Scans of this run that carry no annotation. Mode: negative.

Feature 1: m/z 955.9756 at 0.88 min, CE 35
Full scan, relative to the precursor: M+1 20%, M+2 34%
Mass	Relative intensity
805.983	100
806.987	19
807.986	3

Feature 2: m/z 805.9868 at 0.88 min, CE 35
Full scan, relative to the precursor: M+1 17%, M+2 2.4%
Mass	Relative intensity
59.015	6
281.934	1
413.956	1
523.955	2
543.962	8
544.140	1
544.964	1
560.966	1
673.948	1
675.981	5
676.976	1
693.965	1
765.971	2
785.977	10
786.188	1
786.978	3
787.080	1
805.983	100

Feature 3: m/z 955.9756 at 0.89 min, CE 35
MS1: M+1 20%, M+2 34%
Mass	Relative intensity
805.984	100
806.206	5
806.986	19

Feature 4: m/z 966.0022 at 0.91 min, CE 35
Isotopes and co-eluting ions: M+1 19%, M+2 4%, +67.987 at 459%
Mass	Relative intensity
805.983	100
806.204	5
806.986	19
807.986	5

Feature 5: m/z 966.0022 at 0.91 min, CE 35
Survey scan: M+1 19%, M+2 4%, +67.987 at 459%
Mass	Relative intensity
785.971	4
805.983	100
806.987	20
807.987	3

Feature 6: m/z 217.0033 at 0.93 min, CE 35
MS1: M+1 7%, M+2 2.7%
Mass	Relative intensity
59.015	100
59.077	5
75.012	4
97.968	4
119.037	48
120.039	4

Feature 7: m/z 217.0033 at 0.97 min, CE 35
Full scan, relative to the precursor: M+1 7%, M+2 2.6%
Mass	Relative intensity
59.015	100
59.077	4
65.016	3
92.028	4
97.968	6
112.996	4
119.036	80
120.041	3

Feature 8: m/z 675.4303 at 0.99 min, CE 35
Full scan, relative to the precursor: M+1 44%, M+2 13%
Mass	Relative intensity
59.015	100
59.076	4
60.018	5
279.237	3

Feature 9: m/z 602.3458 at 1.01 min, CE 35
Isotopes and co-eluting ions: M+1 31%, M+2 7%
Mass	Relative intensity
59.015	15
224.069	3
242.080	7
259.243	11
260.247	3
303.233	100
304.236	27

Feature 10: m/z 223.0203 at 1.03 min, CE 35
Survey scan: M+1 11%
Mass	Relative intensity
59.015	100
68.995	6
89.025	3

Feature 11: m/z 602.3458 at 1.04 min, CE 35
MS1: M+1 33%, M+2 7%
Mass	Relative intensity
59.015	14
224.067	9
242.080	4
259.241	11
303.232	100
303.371	4
304.237	26

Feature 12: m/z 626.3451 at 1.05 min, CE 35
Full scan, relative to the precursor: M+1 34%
Mass	Relative intensity
59.014	36
60.017	4
78.961	5
152.995	9
161.131	3
168.042	6
177.163	4
224.068	28
229.196	7
230.200	6
242.078	20
283.242	69
284.244	17
327.232	100
327.344	7
328.236	29
552.305	10
553.315	5

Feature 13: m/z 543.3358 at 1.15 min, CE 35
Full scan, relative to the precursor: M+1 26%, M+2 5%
Mass	Relative intensity
59.014	100
59.081	3
217.003	11
219.176	3

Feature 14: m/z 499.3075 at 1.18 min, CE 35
Mass	Relative intensity
59.015	100
59.075	4
60.020	4
78.960	6
112.985	4
140.011	3
196.034	5
303.234	10
304.237	5

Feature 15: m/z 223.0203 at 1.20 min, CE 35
Mass	Relative intensity
59.015	100
68.996	6
89.024	3

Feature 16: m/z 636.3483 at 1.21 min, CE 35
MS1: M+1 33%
Mass	Relative intensity
59.014	99
59.076	5
141.016	100
142.021	6
255.232	5

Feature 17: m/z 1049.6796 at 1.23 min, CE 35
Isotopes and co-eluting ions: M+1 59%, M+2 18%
Mass	Relative intensity
255.233	8
480.309	100
480.485	4
481.312	28
482.313	6
554.345	16
555.348	4

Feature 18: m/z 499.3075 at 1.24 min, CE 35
Mass	Relative intensity
59.014	100
59.078	4
60.016	9
68.998	7
78.960	6
112.986	17
196.035	6
219.172	8
255.227	4
303.231	9
304.231	4
305.246	23

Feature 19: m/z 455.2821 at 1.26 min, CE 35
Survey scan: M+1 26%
Mass	Relative intensity
59.014	100
59.078	5
133.065	4
217.002	6

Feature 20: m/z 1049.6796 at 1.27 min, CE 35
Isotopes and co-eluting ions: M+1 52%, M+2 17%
Mass	Relative intensity
255.233	8
480.307	100
480.475	4
481.312	26
482.317	4
554.346	13
555.349	5

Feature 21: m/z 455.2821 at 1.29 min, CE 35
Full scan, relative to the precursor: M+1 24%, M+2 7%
Mass	Relative intensity
59.015	100
59.062	5
60.016	5
133.064	9
217.003	5

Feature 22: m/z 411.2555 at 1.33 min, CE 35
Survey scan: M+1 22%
Mass	Relative intensity
59.014	100
59.076	5
60.016	4

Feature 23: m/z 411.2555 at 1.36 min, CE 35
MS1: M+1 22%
Mass	Relative intensity
59.014	100
59.077	4
89.024	5

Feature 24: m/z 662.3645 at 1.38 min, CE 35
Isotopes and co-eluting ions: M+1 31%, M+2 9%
Mass	Relative intensity
59.014	88
59.077	4
141.017	100
141.112	3
142.019	7
281.249	8
506.325	5

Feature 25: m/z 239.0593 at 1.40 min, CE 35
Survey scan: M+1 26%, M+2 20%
Mass	Relative intensity
59.015	68
61.986	7
71.014	3
74.991	100
75.064	4
75.993	6
76.990	5
89.039	3
91.022	8
100.933	10
119.035	16
120.015	3
120.035	6
149.009	21
151.009	3
206.992	6
207.018	3
223.028	16

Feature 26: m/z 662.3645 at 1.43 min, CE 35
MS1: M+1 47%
Mass	Relative intensity
59.014	86
141.016	100
141.082	6
141.115	5
142.020	5
201.110	4
281.250	9
334.982	6

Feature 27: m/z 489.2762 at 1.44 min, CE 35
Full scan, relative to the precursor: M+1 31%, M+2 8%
Mass	Relative intensity
141.014	3
268.082	3
283.109	100
283.249	4
284.116	16

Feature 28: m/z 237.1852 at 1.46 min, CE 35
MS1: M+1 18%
Mass	Relative intensity
58.005	10
58.032	6
59.015	100
60.021	4
69.035	4
72.996	7
74.990	42
75.008	17
109.065	6
119.039	19
134.955	8
138.066	4
149.021	6
150.062	6
158.892	6
195.129	4
206.996	6
223.024	17

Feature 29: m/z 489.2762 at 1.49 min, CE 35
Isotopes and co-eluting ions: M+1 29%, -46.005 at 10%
Mass	Relative intensity
186.991	3
283.110	100
283.252	4
284.113	20
285.118	3

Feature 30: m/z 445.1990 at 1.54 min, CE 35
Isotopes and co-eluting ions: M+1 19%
Mass	Relative intensity
59.015	100
59.076	7
61.989	13
78.957	11
96.966	4
141.015	4
149.004	8
201.030	8
202.988	4
203.015	3
223.021	3
225.004	4
311.166	3
355.169	31
356.171	11
385.168	5

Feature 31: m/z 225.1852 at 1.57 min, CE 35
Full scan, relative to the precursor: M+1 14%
Mass	Relative intensity
58.009	10
59.015	39
61.987	45
62.019	6
68.995	100
69.058	6
78.961	11
89.024	31
89.049	6
96.933	6
96.963	6
96.991	5
99.079	7
119.036	6
121.982	5
137.099	6
141.016	25
147.979	7

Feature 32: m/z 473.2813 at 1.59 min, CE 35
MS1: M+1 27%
Mass	Relative intensity
59.016	3
61.992	2
68.997	2
78.957	2
79.954	2
89.026	15
98.027	2
141.014	4
154.933	2
181.086	2
205.160	9
206.159	3
309.174	2
311.166	2
457.244	5
457.305	2
458.256	5
473.281	100

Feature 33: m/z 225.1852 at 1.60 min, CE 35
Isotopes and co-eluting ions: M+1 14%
Mass	Relative intensity
58.028	5
59.013	29
61.019	4
61.988	41
62.051	6
64.067	4
68.995	100
69.055	11
69.084	4
71.049	8
75.887	5
82.045	4
83.051	4
89.026	12
109.069	4
119.033	10
128.107	6
209.011	4

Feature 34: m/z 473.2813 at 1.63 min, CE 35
Mass	Relative intensity
59.017	6
61.989	7
62.018	2
89.024	29
133.058	3
143.053	3
171.033	2
200.122	2
205.158	13
205.219	3
217.122	2
235.921	3
309.166	4
310.744	2
421.341	2
422.427	3
457.247	5
473.280	100

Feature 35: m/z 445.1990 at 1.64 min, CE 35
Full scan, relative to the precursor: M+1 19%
Mass	Relative intensity
59.015	100
59.062	6
61.989	8
78.964	3
148.996	9
201.026	6
205.159	5
355.168	20
356.177	6
385.175	8

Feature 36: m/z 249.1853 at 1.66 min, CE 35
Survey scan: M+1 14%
Mass	Relative intensity
59.013	28
59.031	8
60.988	31
61.017	4
68.997	100
69.054	7
79.959	4
81.034	5
87.019	4
89.028	4
95.047	5
96.961	8
109.040	4
112.985	36
119.030	4
133.067	4
169.044	6
205.154	4

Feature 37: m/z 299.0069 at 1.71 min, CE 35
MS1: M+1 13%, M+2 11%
Mass	Relative intensity
59.015	100
59.077	6
60.016	5
112.992	7
119.035	49
136.949	4
141.015	8
156.983	20
157.982	3
173.009	9

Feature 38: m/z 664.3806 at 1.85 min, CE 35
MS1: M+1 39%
Mass	Relative intensity
59.014	78
59.077	4
141.016	100
142.020	6
283.265	8
284.267	3
508.342	3

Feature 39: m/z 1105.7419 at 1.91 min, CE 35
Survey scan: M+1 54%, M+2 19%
Mass	Relative intensity
283.263	6
508.340	100
508.521	4
509.343	27
510.352	5
582.377	21
583.380	6

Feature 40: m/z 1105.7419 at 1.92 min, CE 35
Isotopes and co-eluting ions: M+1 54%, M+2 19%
Mass	Relative intensity
283.264	9
508.340	100
509.343	29
510.345	4
582.375	19
583.381	5

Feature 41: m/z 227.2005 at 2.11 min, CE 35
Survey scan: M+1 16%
Mass	Relative intensity
59.013	13
68.993	100
69.074	10
73.026	11
73.050	11
93.044	14
98.018	13
98.062	10
99.044	10
141.019	40
149.085	14
155.900	17
189.210	11
193.001	12
193.137	10
204.975	11
217.003	47
227.202	21

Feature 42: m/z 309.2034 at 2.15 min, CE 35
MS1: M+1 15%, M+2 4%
Mass	Relative intensity
59.014	100
61.988	55
74.992	37
79.956	14
83.013	7
91.022	18
94.983	8
96.962	86
97.005	13
97.044	7
119.038	12
141.017	19
146.976	8
171.023	10
183.010	33
210.186	8
227.202	69
228.205	26

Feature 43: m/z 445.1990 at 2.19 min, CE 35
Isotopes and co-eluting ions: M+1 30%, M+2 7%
Mass	Relative intensity
59.014	100
61.990	13
68.994	3
78.959	4
119.035	6
141.016	11
149.003	8
201.025	8
205.157	4
227.210	6
355.165	18
356.167	5
385.175	6

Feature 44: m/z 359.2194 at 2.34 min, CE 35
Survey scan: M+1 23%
Mass	Relative intensity
59.014	100
59.054	12
59.080	5
61.989	41
68.995	13
71.016	5
74.025	6
79.955	6
89.027	10
96.960	5
100.999	12
112.987	22
119.036	14
123.054	11
156.977	8
178.905	5
277.215	20
278.236	7

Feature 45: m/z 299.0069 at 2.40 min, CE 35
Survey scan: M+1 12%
Mass	Relative intensity
59.015	100
59.081	4
60.019	3
119.035	13
119.087	4
120.047	3
141.015	5
156.982	10
173.016	5

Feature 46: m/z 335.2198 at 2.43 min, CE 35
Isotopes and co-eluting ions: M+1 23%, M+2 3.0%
Mass	Relative intensity
59.014	100
59.082	5
60.017	5
61.989	21
96.960	5
141.019	5
253.217	92
254.220	29

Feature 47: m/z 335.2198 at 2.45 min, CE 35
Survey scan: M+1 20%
Mass	Relative intensity
59.015	100
59.071	7
60.017	4
61.992	16
62.013	4
96.960	9
98.955	3
253.215	80
253.304	4
254.220	27
254.302	7

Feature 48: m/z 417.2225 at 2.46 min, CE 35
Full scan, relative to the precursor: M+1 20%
Mass	Relative intensity
59.015	74
59.078	5
61.988	4
141.018	7
253.217	100
253.312	7
254.220	27
255.230	3

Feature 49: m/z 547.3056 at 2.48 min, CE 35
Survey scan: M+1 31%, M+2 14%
Mass	Relative intensity
96.960	44
141.016	3
465.303	100
465.476	4
466.305	30
467.306	10

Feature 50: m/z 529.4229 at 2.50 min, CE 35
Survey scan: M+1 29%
Mass	Relative intensity
59.014	5
89.023	6
96.959	5
119.039	5
202.021	4
203.021	3
217.001	3
253.216	100
254.222	22
255.229	4
465.299	12

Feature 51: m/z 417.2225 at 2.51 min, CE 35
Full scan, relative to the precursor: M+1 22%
Mass	Relative intensity
59.014	66
61.986	4
80.966	4
89.027	4
139.048	3
141.015	5
253.216	100
254.221	23
254.292	3
255.229	5

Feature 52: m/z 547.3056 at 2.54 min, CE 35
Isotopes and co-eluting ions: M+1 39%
Mass	Relative intensity
96.960	54
141.015	7
465.304	100
466.310	34
467.308	9

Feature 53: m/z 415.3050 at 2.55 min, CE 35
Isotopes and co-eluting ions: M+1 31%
Mass	Relative intensity
59.014	100
61.018	4
89.022	9
141.016	5
253.218	75
254.220	15
254.269	4

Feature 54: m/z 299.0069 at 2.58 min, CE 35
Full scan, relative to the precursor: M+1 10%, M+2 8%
Mass	Relative intensity
59.014	100
59.074	5
119.038	25
119.073	4
141.015	8
156.981	20
157.028	4
173.014	5
254.215	3

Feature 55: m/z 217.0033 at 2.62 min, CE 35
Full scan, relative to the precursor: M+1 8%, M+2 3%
Mass	Relative intensity
59.015	100
59.078	4
112.994	4
119.036	24

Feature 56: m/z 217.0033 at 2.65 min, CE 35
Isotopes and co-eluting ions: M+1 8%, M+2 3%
Mass	Relative intensity
59.015	100
60.019	5
119.035	27

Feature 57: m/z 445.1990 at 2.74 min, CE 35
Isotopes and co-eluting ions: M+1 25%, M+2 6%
Mass	Relative intensity
59.014	100
59.069	6
148.998	4
205.161	5
225.002	3
281.243	7
355.170	17
356.173	5
385.171	5

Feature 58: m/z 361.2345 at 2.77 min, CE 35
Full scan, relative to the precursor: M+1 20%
Mass	Relative intensity
59.015	100
61.989	17
279.233	93
280.236	28
281.242	5

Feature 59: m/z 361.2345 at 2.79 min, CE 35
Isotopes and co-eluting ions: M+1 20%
Mass	Relative intensity
59.014	90
60.017	3
61.988	8
261.218	4
279.232	100
279.320	8
280.235	27
281.244	5

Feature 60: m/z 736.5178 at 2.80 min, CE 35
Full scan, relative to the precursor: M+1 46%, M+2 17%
Mass	Relative intensity
437.219	1
657.440	1
736.518	100

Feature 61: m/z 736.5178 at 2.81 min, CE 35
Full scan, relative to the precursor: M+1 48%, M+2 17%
Mass	Relative intensity
79.956	1
437.220	1
657.435	1
736.517	100

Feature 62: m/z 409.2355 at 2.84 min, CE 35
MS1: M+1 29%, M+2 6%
Mass	Relative intensity
59.015	100
60.018	6
61.988	39
68.997	5
84.937	6
89.027	6
89.043	5
90.029	8
110.983	6
124.082	6
141.016	10
158.975	6
176.120	7
219.178	7
277.179	9
279.231	11
280.235	5
303.236	11

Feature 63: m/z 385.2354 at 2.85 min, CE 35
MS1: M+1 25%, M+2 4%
Mass	Relative intensity
59.015	100
59.075	6
61.990	6
83.052	6
112.982	3
131.083	4
141.015	13
279.232	6
303.236	12
304.236	12
305.206	3

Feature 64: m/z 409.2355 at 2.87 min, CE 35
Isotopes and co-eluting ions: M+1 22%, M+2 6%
Mass	Relative intensity
58.004	7
59.014	100
61.992	17
89.022	19
96.957	11
112.984	14
135.113	6
141.016	6
186.985	13
187.008	7
191.112	6
279.233	9
280.244	5
301.893	6
303.229	11
317.081	6
361.249	6
398.795	9

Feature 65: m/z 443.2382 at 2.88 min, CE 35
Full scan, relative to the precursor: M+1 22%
Mass	Relative intensity
59.014	100
59.068	5
119.035	7
141.017	7
149.000	6
279.233	63
279.332	4
280.236	15
281.231	5
355.170	19
356.963	6
385.179	6

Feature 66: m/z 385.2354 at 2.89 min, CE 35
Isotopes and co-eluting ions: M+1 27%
Mass	Relative intensity
59.015	100
59.061	7
60.022	3
61.988	5
79.958	5
97.030	3
141.017	12
141.105	3
279.230	3
303.232	3
304.234	4

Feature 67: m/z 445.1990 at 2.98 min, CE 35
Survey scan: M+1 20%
Mass	Relative intensity
59.015	100
59.079	4
61.990	9
89.025	6
116.971	4
119.034	4
149.004	6
200.956	4
201.034	3
281.248	4
355.171	21
356.173	7
385.176	5
386.178	4
397.075	6

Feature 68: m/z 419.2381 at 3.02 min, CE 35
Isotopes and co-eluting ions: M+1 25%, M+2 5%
Mass	Relative intensity
59.015	59
141.016	6
255.233	100
256.236	26
257.237	3

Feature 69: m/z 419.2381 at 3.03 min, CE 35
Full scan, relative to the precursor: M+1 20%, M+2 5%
Mass	Relative intensity
59.015	53
61.987	4
141.018	5
255.233	100
256.239	23

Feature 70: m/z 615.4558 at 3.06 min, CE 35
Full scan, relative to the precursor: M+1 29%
Mass	Relative intensity
59.015	5
255.233	100
256.236	23
337.235	19
338.238	4
533.453	9
534.457	4

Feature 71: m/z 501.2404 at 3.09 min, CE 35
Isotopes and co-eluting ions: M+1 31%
Mass	Relative intensity
59.014	49
80.963	4
141.016	22
176.989	5
255.233	100
256.234	30
257.236	3
337.239	6
338.244	4

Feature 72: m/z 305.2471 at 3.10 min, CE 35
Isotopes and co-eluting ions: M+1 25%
Mass	Relative intensity
59.014	100
60.018	4
61.990	4
79.957	8
96.958	7
265.320	3

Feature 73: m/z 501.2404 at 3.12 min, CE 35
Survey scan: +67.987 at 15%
Mass	Relative intensity
59.015	44
68.990	3
100.932	3
112.984	6
141.016	18
176.990	7
255.232	100
256.235	16
337.224	5

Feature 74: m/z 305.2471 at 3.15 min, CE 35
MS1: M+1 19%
Mass	Relative intensity
59.014	100
60.017	4
71.013	3
79.957	8
96.961	7

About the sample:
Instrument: Agilent 6530 QTOF
Study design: Male mice were fed a low-fat diet, a high-fat diet, or a high-fat diet followed by reversal to low-fat diet. Serum metabolomes and lipidomes were profiled to test whether obesity and weight loss cause reversible metabolic changes.
Method: lipidomics, negative mode, reversed phase C18, Agilent 6530 QTOF
Run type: pooled QC
Sample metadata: chromatography: Reversed phase; Agilent ZORBAX Eclipse Plus C18 (50 x 2.1mm,1.8um); material: Blood (serum); sample source: Serum
Title: A multi-omic census reveals obesity-associated microRNA miR-let-7 as novel instigator of adipose mitochondrial dysfunction and of intergenerational metabolic decline.
